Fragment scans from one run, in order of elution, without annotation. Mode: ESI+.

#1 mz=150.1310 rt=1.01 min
* 95.088	7
* 116.932	8
* 120.080	20
* 122.097	10
* 122.987	9
* 134.096	35
* 135.103	100
* 136.105	9
* 137.107	9
* 150.128	20

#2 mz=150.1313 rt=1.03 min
* 95.074	11
* 106.067	19
* 107.088	11
* 120.082	39
* 134.097	59
* 134.942	21
* 135.105	100
* 136.108	34
* 137.114	10
* 150.130	36

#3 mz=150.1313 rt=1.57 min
* 101.949	15
* 106.071	11
* 107.082	13
* 120.082	40
* 121.081	11
* 134.097	56
* 134.942	12
* 135.106	100
* 136.108	36
* 150.130	11

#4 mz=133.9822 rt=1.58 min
* 97.990	28
* 98.959	22
* 98.977	15
* 106.963	21
* 115.968	40
* 116.931	17
* 119.031	16
* 120.076	15
* 121.092	30
* 133.979	100

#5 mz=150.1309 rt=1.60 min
* 91.056	14
* 98.977	17
* 105.071	17
* 106.962	17
* 107.079	13
* 120.084	22
* 134.097	100
* 135.106	96
* 136.108	25
* 150.129	14

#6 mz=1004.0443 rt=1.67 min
* 697.296	9
* 745.400	14
* 746.699	13
* 831.285	13
* 926.710	10
* 943.993	100
* 944.990	22
* 945.507	12
* 945.998	9
* 949.617	8

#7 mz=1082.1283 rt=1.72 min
* 144.081	61
* 145.083	15
* 157.081	13
* 161.107	100
* 162.107	26
* 162.124	9
* 722.161	12
* 911.627	10
* 931.139	10
* 1026.567	11

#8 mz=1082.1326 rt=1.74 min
* 117.057	13
* 129.041	14
* 143.069	16
* 144.081	100
* 145.085	28
* 157.081	12
* 161.108	56
* 162.110	27
* 589.761	17
* 921.973	15

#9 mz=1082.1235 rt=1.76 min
* 117.064	16
* 124.864	24
* 129.056	18
* 144.081	98
* 144.111	15
* 145.085	28
* 161.106	100
* 162.112	20
* 327.052	16
* 917.700	15

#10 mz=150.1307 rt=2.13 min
* 91.058	12
* 93.071	10
* 108.079	11
* 118.067	15
* 120.077	19
* 122.018	14
* 134.097	60
* 134.946	10
* 135.104	100
* 145.983	13

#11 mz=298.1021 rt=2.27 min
* 136.063	100
* 165.001	17
* 174.889	17
* 177.953	22
* 182.933	17
* 208.952	17
* 230.928	20
* 240.938	22
* 262.870	18
* 268.909	19

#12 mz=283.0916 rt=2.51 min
* 136.064	100
* 162.977	24
* 176.893	16
* 211.095	16
* 223.941	16
* 227.889	19
* 249.933	16
* 256.880	18
* 260.912	19
* 263.991	15

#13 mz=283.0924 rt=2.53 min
* 95.088	8
* 136.063	100
* 226.084	9
* 227.883	8
* 236.896	9
* 245.894	19
* 253.104	8
* 262.937	8
* 263.905	26
* 268.899	9

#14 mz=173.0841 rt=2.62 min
* 97.958	21
* 106.967	17
* 115.968	19
* 120.956	17
* 124.973	33
* 133.979	17
* 134.944	25
* 138.954	60
* 156.962	100
* 170.961	25

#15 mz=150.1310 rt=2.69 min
* 76.058	8
* 95.066	8
* 106.065	16
* 119.074	12
* 120.082	31
* 134.096	74
* 135.104	100
* 136.106	17
* 138.095	8
* 150.127	29

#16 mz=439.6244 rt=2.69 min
* 136.061	100
* 196.076	13
* 216.086	57
* 234.099	18
* 262.231	13
* 320.029	14
* 332.082	19
* 394.086	11
* 411.867	12
* 413.128	13

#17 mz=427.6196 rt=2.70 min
* 75.872	14
* 112.049	45
* 136.062	100
* 161.060	20
* 192.079	20
* 193.078	23
* 205.078	14
* 216.090	41
* 290.062	15
* 359.038	15

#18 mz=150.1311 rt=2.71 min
* 105.073	11
* 106.067	11
* 118.929	9
* 119.070	9
* 120.081	24
* 121.092	13
* 134.098	92
* 134.946	8
* 135.104	100
* 136.108	34

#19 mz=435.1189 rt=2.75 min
* 136.064	100
* 137.069	21
* 161.056	13
* 209.090	13
* 212.105	14
* 216.086	42
* 272.149	13
* 310.955	12
* 317.931	13
* 327.967	17

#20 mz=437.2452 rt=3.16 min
* 170.091	99
* 179.107	100
* 197.039	99
* 241.074	88
* 241.105	97
* 269.134	90
* 280.842	97
* 282.911	93
* 310.141	99
* 339.917	87

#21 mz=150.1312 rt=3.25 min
* 93.069	8
* 103.059	9
* 106.067	11
* 120.080	13
* 122.099	8
* 133.094	7
* 134.097	65
* 134.940	10
* 135.105	100
* 136.110	10

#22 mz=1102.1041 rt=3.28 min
* 181.082	100
* 181.172	13
* 182.087	29
* 183.087	16
* 920.675	10
* 941.729	15
* 943.982	21
* 944.541	14
* 1010.543	12
* 1027.569	13

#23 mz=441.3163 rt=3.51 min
* 116.072	36
* 120.081	9
* 160.083	6
* 185.164	100
* 186.165	14
* 213.159	44
* 214.162	13
* 229.065	7
* 229.156	38
* 327.131	7

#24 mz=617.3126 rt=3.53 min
* 159.092	21
* 443.731	12
* 486.739	17
* 499.248	18
* 507.770	15
* 534.254	14
* 534.773	15
* 608.766	16
* 608.801	14
* 617.306	100

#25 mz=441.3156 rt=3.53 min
* 116.072	39
* 171.063	20
* 185.165	100
* 194.083	23
* 212.100	20
* 213.160	89
* 229.156	83
* 322.901	24
* 374.388	22
* 439.231	21

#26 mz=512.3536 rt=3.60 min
* 116.071	33
* 120.080	17
* 143.117	42
* 171.113	98
* 199.181	18
* 227.172	23
* 229.156	21
* 284.197	100
* 285.203	30
* 326.178	12

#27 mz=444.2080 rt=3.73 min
* 98.986	58
* 149.135	58
* 155.011	55
* 173.023	41
* 184.075	54
* 242.185	39
* 259.192	100
* 260.202	28
* 366.921	29
* 390.720	27

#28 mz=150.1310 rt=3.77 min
* 94.065	8
* 104.058	8
* 106.065	12
* 107.076	15
* 119.080	9
* 120.082	39
* 134.098	72
* 135.105	100
* 136.109	31
* 150.129	46

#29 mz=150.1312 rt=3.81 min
* 119.075	5
* 120.079	14
* 121.082	5
* 133.074	6
* 134.097	61
* 134.125	5
* 135.104	100
* 136.108	15
* 138.952	5
* 150.128	15

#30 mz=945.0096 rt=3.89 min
* 107.967	60
* 381.087	77
* 453.962	74
* 552.236	59
* 680.851	63
* 705.276	100
* 715.220	53
* 730.345	65
* 802.680	95
* 920.603	53

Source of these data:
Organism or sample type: Acropora yongei
Mass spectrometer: maXis
Preparation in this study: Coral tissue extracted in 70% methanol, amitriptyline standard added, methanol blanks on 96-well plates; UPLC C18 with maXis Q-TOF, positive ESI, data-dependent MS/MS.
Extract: 70% methanol
Method: C18 UPLC, positive ESI, maXis Q-TOF
Material: coral tissue extract
Dataset: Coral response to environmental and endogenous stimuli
